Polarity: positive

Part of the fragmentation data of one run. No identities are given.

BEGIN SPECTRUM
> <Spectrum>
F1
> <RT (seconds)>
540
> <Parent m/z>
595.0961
m/z;int [%]
117.0896;10
225.1600;7
233.1774;11
244.1636;7
310.3091;13
311.3110;8
389.2452;10
411.3606;100
437.3746;6
504.3342;7
END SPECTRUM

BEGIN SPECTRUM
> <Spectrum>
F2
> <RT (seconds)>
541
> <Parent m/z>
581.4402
m/z;int [%]
147.1176;4
149.0941;6
195.0975;4
237.1095;5
306.3330;4
324.2975;5
558.0089;13
578.5604;10
579.5699;9
581.4384;100
END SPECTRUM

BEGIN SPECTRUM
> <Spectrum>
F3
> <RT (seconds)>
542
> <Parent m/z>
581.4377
m/z;int [%]
129.0862;7
138.0569;7
305.1545;7
310.3102;8
558.0165;15
562.4949;8
578.5208;9
579.2586;7
579.5406;10
581.4364;100
END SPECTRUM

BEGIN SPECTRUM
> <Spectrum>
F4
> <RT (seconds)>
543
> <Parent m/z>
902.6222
m/z;int [%]
99.0825;9
169.1244;6
184.0776;8
198.1970;6
737.4935;8
795.5375;7
900.1483;15
900.6185;11
900.6562;12
902.6215;100
END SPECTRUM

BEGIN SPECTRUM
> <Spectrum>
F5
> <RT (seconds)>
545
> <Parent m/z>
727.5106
m/z;int [%]
173.1527;6
194.0872;6
327.2126;5
385.7346;5
472.2894;6
724.5048;7
724.5664;5
725.0314;11
725.5192;10
727.5095;100
END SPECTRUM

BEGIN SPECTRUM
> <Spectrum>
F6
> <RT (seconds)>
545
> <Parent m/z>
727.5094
m/z;int [%]
262.2665;4
301.7249;6
471.3036;5
723.5895;4
724.5175;7
724.6008;5
725.0333;9
725.5315;12
725.6078;6
727.5099;100
END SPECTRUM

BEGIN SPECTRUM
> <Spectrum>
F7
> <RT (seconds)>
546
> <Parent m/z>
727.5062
m/z;int [%]
190.9073;2
217.1054;3
251.1585;2
673.4598;3
680.0335;3
723.5729;3
724.5281;5
725.0261;10
725.5317;10
727.5078;100
END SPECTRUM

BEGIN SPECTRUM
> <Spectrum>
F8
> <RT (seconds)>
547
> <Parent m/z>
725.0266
m/z;int [%]
117.0904;47
118.0904;45
173.1526;50
214.1571;46
330.2959;41
721.4767;73
721.8088;100
722.1421;49
723.4869;37
725.0240;48
END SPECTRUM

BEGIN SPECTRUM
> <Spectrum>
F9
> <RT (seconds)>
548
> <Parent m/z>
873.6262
m/z;int [%]
101.0599;7
183.2039;8
241.1035;7
344.2336;6
362.7801;5
375.2035;5
573.3929;7
869.6216;8
870.6519;5
873.6295;100
END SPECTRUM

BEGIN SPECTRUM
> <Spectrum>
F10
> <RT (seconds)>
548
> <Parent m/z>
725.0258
m/z;int [%]
108.0859;34
117.0902;25
214.1546;26
622.8920;23
685.4433;35
721.4999;52
721.8186;100
722.1540;61
722.4746;32
723.4689;38
END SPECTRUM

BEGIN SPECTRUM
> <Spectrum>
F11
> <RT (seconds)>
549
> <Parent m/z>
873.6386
m/z;int [%]
615.4371;11
671.4708;8
704.5569;11
796.8038;9
842.3337;7
869.5969;7
870.5833;9
870.6697;7
871.6207;17
873.6260;100
END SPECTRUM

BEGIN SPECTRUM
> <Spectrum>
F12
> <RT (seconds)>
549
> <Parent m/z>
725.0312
m/z;int [%]
211.0947;40
255.2061;28
292.7260;28
491.3102;29
619.4002;28
721.4894;68
721.8229;100
722.1526;84
723.5209;42
725.0257;36
END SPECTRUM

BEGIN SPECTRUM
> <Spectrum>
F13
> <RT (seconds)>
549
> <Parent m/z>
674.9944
m/z;int [%]
108.0931;8
117.0924;25
130.0989;13
427.4061;9
463.3217;10
536.3525;9
671.5292;10
672.4390;10
672.5675;8
674.9943;100
END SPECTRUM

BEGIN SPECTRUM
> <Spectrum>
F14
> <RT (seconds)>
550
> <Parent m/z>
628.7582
m/z;int [%]
108.0856;18
117.0903;10
137.1058;11
253.1947;12
291.2124;12
298.8930;10
563.3683;16
625.4489;10
626.3438;11
628.7571;100
END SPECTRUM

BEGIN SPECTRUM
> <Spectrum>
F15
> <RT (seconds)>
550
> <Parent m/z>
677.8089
m/z;int [%]
115.0710;12
117.0916;23
186.1195;12
249.1762;14
593.2686;8
674.4973;100
674.9965;72
675.5050;41
675.7010;9
676.0021;27
END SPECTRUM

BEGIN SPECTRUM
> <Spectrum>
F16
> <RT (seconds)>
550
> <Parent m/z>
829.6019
m/z;int [%]
117.0879;5
283.2658;9
570.3629;5
792.9436;4
825.5842;8
826.5914;8
827.0773;5
827.5412;5
827.6029;5
829.6020;100
END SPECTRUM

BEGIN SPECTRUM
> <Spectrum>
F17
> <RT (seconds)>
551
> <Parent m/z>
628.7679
m/z;int [%]
175.1303;10
206.1395;13
208.1376;10
233.1672;12
372.3296;10
505.3307;15
546.3561;11
625.5756;10
626.4289;10
628.7614;100
END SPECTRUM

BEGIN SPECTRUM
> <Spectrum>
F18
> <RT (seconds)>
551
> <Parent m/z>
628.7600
m/z;int [%]
117.0730;12
137.1068;13
141.0663;12
228.1037;13
329.7337;14
505.3326;25
625.0602;15
625.4573;14
625.9461;38
628.7628;100
END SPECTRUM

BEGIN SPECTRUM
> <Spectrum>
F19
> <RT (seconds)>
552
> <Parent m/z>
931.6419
m/z;int [%]
185.8892;13
482.2745;13
637.1201;12
796.3427;12
812.1968;11
850.6219;16
872.5695;12
909.0853;12
929.6526;14
931.6416;100
END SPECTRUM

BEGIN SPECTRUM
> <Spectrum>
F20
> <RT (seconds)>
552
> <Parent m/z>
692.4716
m/z;int [%]
166.1408;13
174.1055;13
186.1198;15
190.8997;15
358.8198;13
632.7184;15
689.5195;30
690.1165;13
690.4866;17
692.4672;100
END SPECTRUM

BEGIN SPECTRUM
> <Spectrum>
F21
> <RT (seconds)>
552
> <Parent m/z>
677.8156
m/z;int [%]
81.0308;12
115.0722;13
117.0879;10
175.1328;15
311.3289;10
674.4947;100
674.9956;66
675.4955;48
675.5846;10
675.9928;11
END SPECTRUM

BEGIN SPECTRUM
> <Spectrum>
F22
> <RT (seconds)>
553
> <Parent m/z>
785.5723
m/z;int [%]
117.0914;13
192.1802;4
225.1661;4
254.1732;4
283.2651;5
501.2874;5
782.0292;4
783.5753;6
783.6248;4
785.5758;100
END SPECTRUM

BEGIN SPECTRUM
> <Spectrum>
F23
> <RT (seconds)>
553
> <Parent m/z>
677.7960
m/z;int [%]
117.0904;31
157.1235;17
311.3356;13
674.4935;100
674.9942;85
675.4940;51
675.9677;12
676.0045;19
676.1248;16
677.7925;36
END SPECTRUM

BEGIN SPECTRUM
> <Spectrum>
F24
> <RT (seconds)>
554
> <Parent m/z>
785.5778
m/z;int [%]
117.0898;4
137.1118;5
175.1355;5
195.1529;3
233.1769;5
782.0001;3
782.0648;5
782.5291;8
783.5439;8
785.5750;100
END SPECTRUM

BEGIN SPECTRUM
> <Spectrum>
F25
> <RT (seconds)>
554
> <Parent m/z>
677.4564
m/z;int [%]
175.1351;14
312.7708;13
369.3761;14
391.2438;17
406.2790;10
427.4171;12
674.5005;92
674.9946;100
675.4981;77
677.4559;76
END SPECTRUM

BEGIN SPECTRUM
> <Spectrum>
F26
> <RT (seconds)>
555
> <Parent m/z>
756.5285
m/z;int [%]
99.0774;12
175.1336;12
207.2048;7
224.1773;9
699.4669;7
753.5360;12
753.5876;9
754.1803;16
754.5298;10
756.5292;100
END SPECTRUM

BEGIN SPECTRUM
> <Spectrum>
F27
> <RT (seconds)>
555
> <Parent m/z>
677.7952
m/z;int [%]
338.8500;13
391.2436;21
597.4357;20
674.1331;16
674.4905;100
674.9951;83
675.5118;66
675.6667;14
675.9963;25
677.7872;63
END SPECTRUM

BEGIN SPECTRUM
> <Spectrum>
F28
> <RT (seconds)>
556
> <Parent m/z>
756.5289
m/z;int [%]
233.1709;7
461.8013;5
532.3307;4
753.4959;9
753.5468;12
753.6077;7
754.0425;5
754.5527;7
754.6271;5
756.5255;100
END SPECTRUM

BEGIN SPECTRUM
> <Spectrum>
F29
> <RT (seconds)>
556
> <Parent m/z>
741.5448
m/z;int [%]
115.1125;9
214.1553;9
233.0837;8
233.1717;9
243.1781;14
283.2577;8
485.2878;13
486.3026;14
739.0177;11
741.5444;100
END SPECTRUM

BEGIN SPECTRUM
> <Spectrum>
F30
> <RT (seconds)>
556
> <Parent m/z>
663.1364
m/z;int [%]
100.1214;55
117.0902;64
166.1298;99
226.1658;50
277.2254;100
299.2881;47
357.3311;45
659.4749;54
660.4984;63
661.4565;50
END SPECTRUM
